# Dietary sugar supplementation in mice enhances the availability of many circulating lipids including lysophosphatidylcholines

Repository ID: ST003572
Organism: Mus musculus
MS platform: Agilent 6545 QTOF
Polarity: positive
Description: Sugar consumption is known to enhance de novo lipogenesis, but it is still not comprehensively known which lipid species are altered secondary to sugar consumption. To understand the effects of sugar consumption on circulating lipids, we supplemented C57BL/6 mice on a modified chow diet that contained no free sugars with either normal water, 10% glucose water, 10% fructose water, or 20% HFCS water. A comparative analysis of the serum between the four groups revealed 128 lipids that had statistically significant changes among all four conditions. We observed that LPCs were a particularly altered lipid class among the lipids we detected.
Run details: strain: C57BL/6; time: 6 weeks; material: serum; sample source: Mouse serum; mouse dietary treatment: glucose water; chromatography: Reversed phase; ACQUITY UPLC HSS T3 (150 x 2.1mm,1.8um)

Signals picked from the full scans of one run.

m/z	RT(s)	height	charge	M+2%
643.5	1195	3.3e3	1	13
638.6	1195	1.9e3	1	-
531.5	1199	5.4e3	1	9
548.5	1200	4.0e5	1	6
475.4	1200	6.4e4	1	5
419.4	1200	2.4e4	1	4
569.4	1200	1.6e4	1	12
219.2	1200	3.7e3	1	-
163.1	1200	7.0e3	1	-
167.1	1200	2.1e3	-	-
553.5	1201	1.9e4	1	-
820.7	1213	5.6e3	-	-
798.7	1214	2.4e3	1	16
820.7	1215	7.2e3	1	15
529.5	1223	7.4e3	1	9
834.7	1239	1.1e4	1	13
812.7	1240	3.2e3	1	21
758.2	1246	3.2e3	1	-
760.2	1246	1.9e3	1	-
630.6	1249	1.9e3	1	-
670.6	1249	9.7e3	1	11
648.6	1249	5.0e3	1	10
735.7	1249	3.0e3	1	13
644.6	1251	3.0e3	1	-
727.6	1252	3.0e3	1	-
703.6	1256	1.8e3	1	16
751.6	1265	2.6e3	1	14
792.6	1266	6.6e3	1	15
806.6	1267	3.5e3	1	15
727.6	1273	5.7e3	1	14
658.6	1276	2.0e3	1	13
766.7	1278	5.2e3	-	-
701.5	1279	3.3e3	1	-
369.4	1279	2.5e3	1	-
703.6	1279	4.1e3	1	-
780.7	1279	2.1e3	1	-
767.7	1280	3.0e3	-	-
768.7	1280	2.5e3	1	21
647.5	1282	3.2e4	1	9
834.2	1289	4.7e3	1	25
859.3	1289	1.8e3	1	-
832.2	1290	6.7e3	1	-
672.6	1299	4.6e3	1	15
650.6	1299	2.5e3	1	15
766.7	1307	2.1e3	1	16
735.6	1313	3.4e3	-	-
736.6	1315	1.9e3	1	-
711.6	1324	8.2e3	1	14
906.3	1324	3.2e3	1	-
908.3	1324	2.7e3	1	29
369.4	1324	2.2e3	1	-
798.7	1328	1.8e3	1	23
766.7	1332	2.2e3	1	-
687.6	1336	3.2e3	1	-
735.6	1338	4.0e3	1	14
679.6	1338	2.0e3	1	-
966.8	1338	1.9e3	1	22
812.7	1340	8.2e3	1	18
817.6	1340	7.2e3	1	16
882.7	1340	2.6e3	1	-
788.7	1340	4.1e3	1	19
774.7	1341	1.0e4	1	15
709.6	1342	3.0e3	1	-
997.7	1348	2.0e3	1	21
992.8	1348	2.4e3	1	-
774.7	1351	3.2e3	-	-
750.7	1351	1.6e4	1	13
764.7	1351	6.5e3	1	-
685.6	1351	3.3e3	1	-
369.4	1351	2.1e3	1	-
942.8	1353	3.0e3	1	24
947.7	1354	2.5e3	1	28
968.8	1363	9.5e3	1	21
973.7	1363	5.4e3	1	23
1038.9	1364	2.0e3	-	-
923.7	1365	3.1e3	1	19
918.8	1365	4.7e3	1	-
752.7	1367	2.4e3	1	19
996.8	1371	2.3e3	-	-
999.7	1373	4.8e3	1	22
994.8	1373	1.2e4	1	-
1064.9	1373	2.4e3	1	-
944.8	1374	1.5e4	1	19
1014.9	1374	3.6e3	1	23
949.7	1375	6.2e3	1	-
868.7	1377	2.2e3	1	-
899.7	1379	3.8e3	1	-
894.8	1380	8.6e3	-	-
964.8	1380	2.8e3	-	-
975.7	1383	5.5e3	1	22
970.8	1384	2.1e4	1	17
1040.9	1384	3.6e3	1	27
776.7	1384	1.9e3	-	-
965.8	1385	1.9e3	-	-
895.8	1386	5.1e3	-	-
844.7	1387	2.2e3	-	-
1004.9	1388	3.0e3	1	-
925.7	1388	1.1e4	1	17
990.9	1388	9.7e3	1	23
920.8	1389	4.6e4	1	15
952.7	1389	3.2e3	-	-
870.8	1391	7.6e3	1	-
946.8	1391	3.5e4	1	18
951.7	1391	8.1e3	1	22
1016.9	1392	6.7e3	1	26
1030.9	1392	2.3e3	1	27
940.8	1392	3.0e3	1	-
752.7	1393	2.2e3	1	-
875.7	1395	2.3e3	1	-
980.9	1398	2.9e3	-	-
901.7	1399	7.4e3	1	-
993.9	1399	4.0e3	-	-
980.9	1400	3.1e3	1	-
890.8	1400	2.3e3	1	20
896.8	1401	3.9e4	1	-
966.9	1401	9.3e3	1	-
820.7	1401	5.0e3	1	16
972.8	1402	8.1e3	1	29
846.8	1403	3.2e4	1	12
851.7	1403	4.7e3	1	16
877.7	1405	8.4e3	1	-
969.9	1406	2.4e3	1	-
872.8	1406	7.2e4	1	12
942.9	1406	1.8e4	1	18
956.9	1406	5.6e3	1	21
916.8	1408	1.2e4	1	29
930.8	1408	5.4e3	1	-
829.7	1408	3.7e3	1	-
992.9	1409	3.2e4	1	20
927.7	1409	1.4e4	1	-
922.8	1409	2.0e5	1	16
1006.9	1409	9.0e3	1	25
948.8	1410	1.4e5	1	18
1018.9	1411	1.8e4	1	22
1032.9	1411	5.5e3	1	26
953.8	1411	9.0e3	1	21
975.8	1411	3.0e3	1	-
849.7	1418	2.2e3	-	-
898.8	1418	1.0e5	1	-
968.9	1418	2.1e4	1	-
903.7	1418	9.5e3	1	-
918.8	1418	4.0e3	1	23
924.8	1419	1.4e5	1	16
994.9	1419	2.4e4	1	19
929.8	1419	1.2e4	1	16
1008.9	1419	6.9e3	1	20
982.9	1419	5.7e3	1	-
952.8	1419	3.0e3	-	-
933.9	1420	5.1e3	-	-
892.8	1420	3.5e3	1	18
952.8	1420	2.8e3	-	-
1143.0	1420	2.4e3	1	29
822.8	1421	9.1e3	1	14
853.7	1421	8.6e3	1	16
918.9	1421	5.0e4	1	14
932.9	1421	1.2e4	1	19
848.8	1422	1.9e5	1	12
502.4	1422	3.7e3	1	13
917.8	1422	3.4e3	-	-
976.8	1423	2.6e3	1	-
881.7	1424	2.9e3	-	-
874.8	1424	6.1e5	1	17
944.9	1424	1.6e5	1	15
958.9	1424	4.0e4	1	16
930.8	1424	2.4e3	1	-
900.8	1425	2.4e5	1	17
879.7	1425	1.8e4	1	-
970.9	1426	3.9e4	1	17
984.9	1426	1.1e4	1	20
905.8	1427	8.5e3	1	-
369.4	1427	2.3e3	-	-
712.6	1427	4.8e3	1	16
950.8	1429	1.1e4	1	-
955.8	1429	2.0e3	-	-
996.9	1429	2.3e3	-	-
1021.9	1429	1.8e3	-	-
862.8	1431	3.8e3	1	19
952.8	1432	3.2e3	-	-
996.9	1432	5.5e3	-	-
726.6	1433	1.8e3	-	-
888.8	1434	3.5e3	1	25
367.3	1434	2.3e3	1	-
1010.9	1435	6.7e3	1	21
931.8	1435	6.2e3	1	20
952.8	1435	3.8e3	1	-
996.9	1436	2.1e4	1	21
693.6	1436	1.8e4	1	11
926.8	1436	6.5e4	1	15
671.6	1436	3.1e3	1	15
688.6	1437	3.7e5	1	10
855.7	1437	2.1e3	1	15
876.8	1438	7.9e5	-	-
880.8	1438	1.9e3	-	-
902.8	1438	2.7e5	-	-
881.8	1438	2.0e4	1	14
824.8	1439	3.1e3	1	18
850.8	1439	1.0e5	1	11
934.9	1439	9.0e3	-	-
908.8	1439	2.9e3	1	9
876.8	1440	1.1e6	1	18
920.9	1440	3.5e4	1	14
577.5	1440	4.8e3	1	10
603.5	1440	3.2e3	1	14
946.9	1441	4.3e5	1	20
902.8	1441	3.9e5	1	20
960.9	1441	1.2e5	1	15
717.6	1441	2.2e4	-	-
932.9	1441	6.1e3	1	-
907.8	1441	4.8e3	1	21
935.9	1441	4.5e3	-	-
972.9	1441	1.6e5	1	16
986.9	1441	3.3e4	1	18
958.9	1441	2.1e3	1	-
929.8	1442	6.8e3	1	15
698.6	1442	5.1e3	-	-
257.2	1442	3.2e3	1	-
714.6	1443	1.9e6	1	14
243.2	1443	4.1e3	1	-
189.2	1443	2.0e3	-	-
219.2	1443	1.9e3	1	-
201.2	1443	1.8e3	-	-
369.4	1443	6.8e5	1	3
161.1	1443	9.8e3	1	15
741.6	1443	2.8e3	-	-
215.2	1443	2.6e3	1	-
259.2	1443	2.3e3	1	-
217.2	1443	1.8e3	-	-
175.1	1444	5.9e3	1	-
203.2	1444	2.2e3	1	-
247.2	1444	2.1e3	1	21
697.6	1444	9.2e3	-	-
229.2	1444	1.9e3	1	-
998.9	1446	3.4e3	1	-
719.6	1446	3.8e4	1	10
702.6	1448	4.7e3	1	16
864.8	1448	1.8e3	1	-
890.8	1449	5.2e3	1	20
664.6	1449	6.7e4	1	7
669.6	1449	2.9e3	1	-
690.6	1450	3.8e5	-	-
696.6	1450	8.7e3	-	-
383.4	1450	5.1e3	1	-
728.6	1451	1.3e4	1	12
287.3	1451	2.6e3	-	-
692.6	1452	3.1e5	-	-
673.6	1453	5.1e4	1	9
175.1	1453	1.5e4	1	11
1041.9	1453	9.4e3	1	27
219.2	1453	5.1e3	1	-
287.3	1453	4.3e3	1	-
201.2	1453	4.3e3	1	-
305.2	1453	4.1e3	1	-
193.2	1453	4.0e3	1	-
179.2	1453	2.8e3	-	-
151.1	1453	2.5e3	1	-
221.2	1453	2.3e3	1	-
690.6	1454	3.0e6	1	12
369.4	1454	2.0e6	1	3
161.1	1454	2.6e4	1	13
243.2	1454	9.1e3	1	22
257.2	1454	8.4e3	1	-
215.2	1454	6.5e3	1	-
259.2	1454	5.7e3	1	-
247.2	1454	5.0e3	1	21
189.2	1454	4.7e3	1	21
217.2	1454	4.2e3	1	-
233.2	1454	4.1e3	1	-
165.2	1454	3.4e3	1	-
386.4	1454	3.3e3	1	-
313.3	1454	2.1e3	1	-
235.2	1454	1.8e3	-	-
203.2	1454	5.0e3	1	-
229.2	1454	5.0e3	1	20
273.3	1454	3.4e3	1	-
205.2	1454	3.1e3	1	-
261.3	1454	2.7e3	1	-
207.2	1454	2.3e3	-	-
717.6	1455	9.7e3	1	8
852.8	1457	2.4e3	1	18
904.8	1457	9.3e4	1	13
974.9	1457	3.7e4	1	17
878.8	1457	3.3e4	1	12
948.9	1457	1.5e4	1	16
930.9	1457	1.0e4	1	23
1000.9	1457	4.2e3	1	-
962.9	1458	3.7e3	1	21
1368.2	1458	2.6e3	1	-
695.6	1459	1.8e4	-	-
988.9	1459	8.4e3	1	21
909.8	1459	3.5e3	1	-
716.6	1460	1.5e4	-	-
742.7	1461	7.8e3	1	15
397.4	1461	2.5e3	1	-
709.6	1463	4.6e3	1	-
704.6	1463	7.7e4	1	9
383.4	1463	4.8e4	1	4
671.6	1464	5.4e3	1	-
675.6	1464	3.9e3	1	15
305.2	1464	2.2e3	1	-
640.6	1465	2.8e4	1	7
991.9	1465	3.6e3	1	26
219.2	1466	2.4e3	-	-
243.2	1466	5.5e3	1	21
189.2	1466	2.9e3	1	24
201.2	1466	2.5e3	-	-
165.2	1466	2.2e3	1	-
666.6	1467	1.5e6	1	11
369.4	1467	1.1e6	1	3
1017.9	1467	2.4e4	1	22
161.1	1467	1.5e4	1	14
175.1	1467	8.0e3	1	12
257.2	1467	4.5e3	1	-
259.2	1467	3.9e3	1	-
215.2	1467	3.8e3	1	-
247.2	1467	3.0e3	1	17
229.2	1467	3.0e3	1	-
287.3	1467	2.6e3	1	-
193.2	1467	2.3e3	1	-
649.6	1467	4.6e3	1	-
386.4	1467	3.3e3	1	-
203.2	1467	3.0e3	-	-
233.2	1467	2.6e3	1	-
217.2	1467	2.6e3	1	-
273.3	1467	2.0e3	1	20
205.2	1467	1.9e3	1	-
1320.2	1470	2.7e3	1	-
862.8	1470	2.6e3	1	20
888.8	1471	2.0e3	1	28
692.6	1471	2.0e5	1	8
932.9	1472	3.0e3	1	26
697.6	1472	6.5e3	1	10
906.9	1472	3.0e3	1	25
718.7	1473	2.0e4	1	12
397.4	1473	1.1e4	1	5
1002.9	1473	1.8e3	1	21
964.9	1473	1.9e3	1	-
938.9	1474	2.3e3	1	-
383.4	1478	2.1e4	1	4
680.6	1478	2.3e4	1	10
706.7	1481	2.0e3	-	-
864.8	1483	5.2e3	1	16
397.4	1483	4.7e3	1	-
960.9	1483	3.1e3	1	24
934.9	1483	3.1e3	1	26
890.9	1483	5.5e3	1	16
694.7	1483	4.9e3	1	16
916.9	1483	2.4e3	1	28
1324.2	1484	4.3e3	1	-
175.1	1486	4.4e3	1	11
1319.2	1486	3.4e3	1	-
369.4	1486	6.4e5	1	3
668.6	1486	3.5e5	1	9
1020.0	1486	4.7e4	1	21
161.1	1486	8.3e3	1	16
386.4	1486	3.1e3	1	-
243.2	1486	3.0e3	1	28
257.2	1486	2.5e3	1	-
259.2	1486	2.3e3	1	-
215.2	1486	2.0e3	1	-
203.2	1487	1.9e3	-	-
642.6	1489	7.2e3	1	10
1298.2	1491	2.0e3	1	-
429.4	1491	1.9e3	1	-
944.9	1495	1.8e3	1	-
989.0	1496	4.1e3	1	26
892.9	1496	7.3e3	1	17
383.4	1496	7.0e3	1	6
918.9	1496	6.5e3	1	22
962.9	1496	5.2e3	1	25
977.0	1496	1.9e3	1	-
682.7	1497	2.5e3	1	17
946.9	1508	2.3e3	1	23
1017.0	1508	1.8e3	1	29
991.0	1508	1.9e3	1	27
369.4	1509	1.1e4	1	5
920.9	1509	2.4e3	1	20
890.9	1517	3.1e3	1	21
370.4	1587	2.4e3	1	-
369.4	1588	8.2e3	-	-
